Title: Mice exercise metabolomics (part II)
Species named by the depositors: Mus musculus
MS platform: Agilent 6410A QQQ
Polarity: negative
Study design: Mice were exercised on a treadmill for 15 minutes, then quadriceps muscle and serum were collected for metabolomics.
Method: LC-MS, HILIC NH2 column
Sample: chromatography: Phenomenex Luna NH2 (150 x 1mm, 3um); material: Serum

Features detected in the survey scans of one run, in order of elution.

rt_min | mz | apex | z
30.85 | 171.144 | 2.3e3 | -
30.87 | 285.054 | 2.7e3 | -
30.89 | 192.077 | 1.5e3 | -
30.89 | 211.074 | 1.3e3 | -
30.89 | 130.999 | 1.2e3 | -
30.92 | 129.099 | 1.7e3 | -
30.94 | 209.076 | 2.1e3 | -
30.94 | 334.153 | 1.2e3 | -
30.95 | 224.170 | 1.1e3 | -
30.97 | 256.243 | 2.3e3 | -
30.99 | 253.028 | 1.8e3 | -
30.99 | 233.931 | 1.0e3 | -
31.00 | 269.255 | 1.1e3 | -
31.02 | 210.928 | 2.0e3 | -
31.02 | 194.913 | 1.9e3 | -
31.07 | 318.156 | 1.0e3 | -
31.09 | 275.115 | 1.6e3 | -
31.09 | 269.250 | 1.2e3 | -
31.09 | 270.889 | 1.0e3 | -
31.12 | 192.912 | 1.1e3 | -
31.19 | 194.934 | 2.4e3 | -
31.19 | 325.031 | 1.2e3 | -
31.20 | 171.108 | 1.0e3 | -
31.24 | 325.188 | 1.0e3 | -
31.25 | 192.909 | 1.0e3 | -
31.27 | 186.980 | 1.7e3 | -
31.27 | 727.999 | 1.1e3 | -
31.29 | 261.137 | 1.2e3 | -
31.29 | 211.072 | 1.1e3 | -
31.34 | 744.956 | 1.1e3 | -
31.37 | 310.909 | 1.1e3 | -
31.39 | 247.056 | 3.8e3 | -
31.40 | 375.196 | 1.1e3 | -
31.44 | 277.135 | 1.0e3 | -
31.47 | 325.029 | 1.0e3 | -
31.50 | 194.942 | 2.3e3 | -
31.50 | 725.494 | 1.1e3 | -
31.52 | 199.176 | 1.8e3 | -
31.52 | 155.076 | 1.3e3 | -
31.54 | 284.274 | 1.4e3 | -
